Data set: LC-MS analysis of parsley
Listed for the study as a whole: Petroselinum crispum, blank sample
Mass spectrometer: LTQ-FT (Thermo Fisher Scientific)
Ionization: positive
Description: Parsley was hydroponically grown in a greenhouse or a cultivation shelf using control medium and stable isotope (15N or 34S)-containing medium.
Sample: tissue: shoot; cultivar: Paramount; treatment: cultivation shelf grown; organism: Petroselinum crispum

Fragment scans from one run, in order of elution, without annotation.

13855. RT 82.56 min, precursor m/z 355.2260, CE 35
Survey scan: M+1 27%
x=149.041 y=90
x=150.052 y=23
x=151.036 y=4
x=191.053 y=15
x=205.094 y=14
x=257.125 y=100
x=258.177 y=27
x=299.164 y=11
x=337.290 y=51
x=338.323 y=25

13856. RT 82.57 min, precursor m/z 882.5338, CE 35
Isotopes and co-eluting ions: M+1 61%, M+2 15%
x=519.432 y=16
x=610.652 y=22
x=667.287 y=18
x=694.186 y=19
x=779.359 y=32
x=837.324 y=45
x=839.397 y=30
x=840.176 y=15
x=846.423 y=18
x=865.557 y=100

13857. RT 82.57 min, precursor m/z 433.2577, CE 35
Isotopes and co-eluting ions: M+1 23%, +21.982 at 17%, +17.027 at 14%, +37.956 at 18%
x=215.078 y=17
x=216.212 y=20
x=234.157 y=19
x=251.137 y=73
x=252.197 y=100
x=253.218 y=28
x=269.119 y=25
x=270.100 y=40
x=416.367 y=78
x=417.233 y=37

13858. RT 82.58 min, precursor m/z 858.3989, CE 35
x=305.247 y=17
x=321.236 y=10
x=322.337 y=17
x=323.184 y=55
x=408.103 y=12
x=426.140 y=54
x=485.172 y=17
x=486.279 y=29
x=487.169 y=100
x=694.362 y=11

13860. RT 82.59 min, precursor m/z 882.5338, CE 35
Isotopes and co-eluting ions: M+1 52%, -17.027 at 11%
x=271.008 y=62
x=365.330 y=34
x=510.410 y=58
x=581.595 y=45
x=733.335 y=37
x=762.359 y=34
x=846.532 y=39
x=847.428 y=42
x=859.542 y=36
x=865.129 y=100

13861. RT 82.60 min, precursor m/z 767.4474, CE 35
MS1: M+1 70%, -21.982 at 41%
x=395.214 y=28
x=547.282 y=17
x=559.490 y=17
x=603.514 y=38
x=629.533 y=28
x=673.331 y=35
x=675.452 y=36
x=731.596 y=33
x=749.306 y=100
x=749.973 y=25

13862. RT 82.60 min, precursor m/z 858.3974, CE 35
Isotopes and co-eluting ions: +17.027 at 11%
x=305.221 y=23
x=322.266 y=22
x=323.159 y=65
x=408.153 y=12
x=426.297 y=65
x=485.179 y=16
x=486.359 y=35
x=487.185 y=100
x=488.159 y=10
x=840.349 y=14

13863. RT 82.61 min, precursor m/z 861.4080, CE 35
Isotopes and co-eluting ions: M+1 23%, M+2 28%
x=305.161 y=20
x=306.132 y=14
x=323.166 y=65
x=324.216 y=40
x=325.283 y=13
x=427.289 y=9
x=429.102 y=82
x=487.162 y=100
x=488.130 y=92
x=489.206 y=31

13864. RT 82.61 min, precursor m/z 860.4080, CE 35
x=305.181 y=19
x=306.167 y=3
x=323.106 y=57
x=324.286 y=8
x=426.196 y=7
x=427.282 y=7
x=487.111 y=100
x=488.133 y=21
x=489.160 y=5
x=841.311 y=3

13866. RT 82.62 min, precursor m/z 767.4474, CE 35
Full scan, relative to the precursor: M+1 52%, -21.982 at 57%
x=392.901 y=15
x=481.391 y=12
x=508.272 y=11
x=603.421 y=31
x=629.535 y=13
x=684.933 y=23
x=712.205 y=23
x=731.459 y=35
x=748.404 y=37
x=749.455 y=100

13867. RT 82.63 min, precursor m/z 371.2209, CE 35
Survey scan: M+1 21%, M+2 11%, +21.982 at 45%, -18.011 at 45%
x=150.125 y=16
x=203.220 y=11
x=204.057 y=16
x=227.000 y=11
x=228.043 y=18
x=270.317 y=21
x=272.302 y=19
x=283.923 y=12
x=352.336 y=100
x=353.205 y=34

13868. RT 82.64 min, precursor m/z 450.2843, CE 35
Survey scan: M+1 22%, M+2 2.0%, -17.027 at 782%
x=252.143 y=13
x=317.223 y=6
x=337.229 y=5
x=360.024 y=7
x=405.256 y=9
x=415.386 y=6
x=422.355 y=6
x=432.467 y=18
x=433.258 y=95
x=434.058 y=100

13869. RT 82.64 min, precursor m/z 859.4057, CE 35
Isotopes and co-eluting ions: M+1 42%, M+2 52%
x=305.143 y=19
x=306.185 y=12
x=323.181 y=54
x=324.245 y=37
x=325.228 y=11
x=428.489 y=10
x=429.211 y=65
x=487.138 y=81
x=488.155 y=100
x=489.110 y=26

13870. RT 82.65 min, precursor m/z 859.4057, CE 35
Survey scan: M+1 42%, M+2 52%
x=301.175 y=2
x=303.161 y=2
x=305.173 y=16
x=323.128 y=57
x=324.193 y=12
x=426.170 y=6
x=427.212 y=8
x=487.136 y=100
x=488.147 y=24
x=489.140 y=4

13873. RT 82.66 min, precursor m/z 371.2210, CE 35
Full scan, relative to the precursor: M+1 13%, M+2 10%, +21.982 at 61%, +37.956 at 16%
x=203.176 y=52
x=244.220 y=21
x=254.219 y=20
x=270.242 y=31
x=271.223 y=21
x=272.239 y=20
x=328.395 y=28
x=352.283 y=100
x=353.294 y=85
x=361.744 y=27

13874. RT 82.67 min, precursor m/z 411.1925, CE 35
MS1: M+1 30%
x=175.037 y=14
x=257.259 y=28
x=258.086 y=10
x=261.062 y=7
x=367.218 y=18
x=375.408 y=10
x=382.395 y=8
x=383.193 y=9
x=392.286 y=41
x=393.263 y=100

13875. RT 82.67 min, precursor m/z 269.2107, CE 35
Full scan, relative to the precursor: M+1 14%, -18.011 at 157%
x=209.221 y=4
x=213.233 y=5
x=215.186 y=13
x=223.182 y=6
x=227.202 y=10
x=233.208 y=13
x=240.178 y=4
x=241.187 y=11
x=251.136 y=100
x=254.237 y=12

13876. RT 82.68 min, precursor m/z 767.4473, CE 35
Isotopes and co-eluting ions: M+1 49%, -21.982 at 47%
x=378.445 y=23
x=395.078 y=25
x=603.837 y=34
x=617.956 y=42
x=634.621 y=33
x=695.632 y=28
x=724.027 y=39
x=732.357 y=34
x=736.013 y=44
x=750.408 y=100

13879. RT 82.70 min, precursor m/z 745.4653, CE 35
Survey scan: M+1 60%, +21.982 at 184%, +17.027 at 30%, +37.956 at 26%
x=323.121 y=22
x=364.442 y=15
x=427.078 y=15
x=468.362 y=24
x=497.115 y=14
x=529.410 y=14
x=602.182 y=16
x=646.486 y=12
x=709.461 y=36
x=727.621 y=100

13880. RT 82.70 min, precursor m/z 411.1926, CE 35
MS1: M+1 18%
x=174.978 y=9
x=257.157 y=44
x=258.211 y=7
x=259.196 y=7
x=327.284 y=8
x=341.391 y=5
x=364.919 y=8
x=367.263 y=19
x=368.366 y=13
x=393.376 y=100

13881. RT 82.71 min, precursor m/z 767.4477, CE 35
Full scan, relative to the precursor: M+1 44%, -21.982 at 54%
x=335.395 y=20
x=396.358 y=27
x=554.535 y=20
x=614.694 y=22
x=675.581 y=19
x=676.605 y=37
x=712.573 y=34
x=724.547 y=32
x=735.649 y=51
x=750.601 y=100

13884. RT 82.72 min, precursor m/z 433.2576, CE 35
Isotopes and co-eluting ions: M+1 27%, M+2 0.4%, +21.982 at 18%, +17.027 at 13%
x=135.128 y=3
x=137.071 y=2
x=147.015 y=8
x=169.082 y=2
x=215.145 y=25
x=233.238 y=29
x=251.128 y=100
x=269.091 y=30
x=415.199 y=13

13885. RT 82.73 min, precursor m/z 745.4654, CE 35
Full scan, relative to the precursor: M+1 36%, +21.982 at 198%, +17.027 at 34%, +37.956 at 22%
x=415.000 y=12
x=431.209 y=13
x=449.222 y=18
x=450.345 y=35
x=477.380 y=14
x=479.520 y=16
x=560.077 y=25
x=611.620 y=14
x=647.462 y=17
x=727.319 y=100

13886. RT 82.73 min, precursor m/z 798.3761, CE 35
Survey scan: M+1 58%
x=271.186 y=23
x=408.242 y=48
x=409.212 y=20
x=410.249 y=19
x=424.160 y=10
x=425.430 y=19
x=426.173 y=100
x=427.192 y=22
x=666.352 y=12
x=780.304 y=14

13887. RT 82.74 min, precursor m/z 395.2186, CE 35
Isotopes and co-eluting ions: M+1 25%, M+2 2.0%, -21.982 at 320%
x=190.034 y=5
x=245.116 y=100
x=246.308 y=17
x=301.335 y=5
x=311.098 y=3
x=312.232 y=6
x=313.214 y=9
x=320.234 y=3
x=377.191 y=41
x=378.303 y=39

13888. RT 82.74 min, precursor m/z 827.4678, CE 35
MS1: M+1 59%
x=245.023 y=3
x=273.245 y=11
x=278.710 y=2
x=291.265 y=40
x=293.225 y=3
x=455.227 y=100
x=471.126 y=6
x=645.790 y=3
x=655.576 y=8
x=809.457 y=4

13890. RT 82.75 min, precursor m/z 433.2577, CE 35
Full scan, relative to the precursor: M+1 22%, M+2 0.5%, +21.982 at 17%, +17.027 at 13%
x=135.079 y=3
x=137.081 y=2
x=147.050 y=7
x=151.050 y=3
x=165.078 y=3
x=215.156 y=25
x=233.266 y=28
x=251.139 y=100
x=269.044 y=31
x=415.062 y=16

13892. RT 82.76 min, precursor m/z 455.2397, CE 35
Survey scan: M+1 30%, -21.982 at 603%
x=291.190 y=100

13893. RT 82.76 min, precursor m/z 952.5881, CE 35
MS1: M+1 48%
x=519.346 y=60
x=641.708 y=36
x=707.637 y=41
x=788.220 y=44
x=882.085 y=34
x=888.893 y=36
x=900.568 y=62
x=919.624 y=38
x=934.007 y=100
x=934.993 y=43

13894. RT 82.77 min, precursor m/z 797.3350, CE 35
x=271.146 y=4
x=272.166 y=3
x=408.286 y=28
x=409.236 y=67
x=410.246 y=6
x=411.283 y=7
x=426.285 y=56
x=427.232 y=100
x=780.245 y=7
x=781.234 y=11
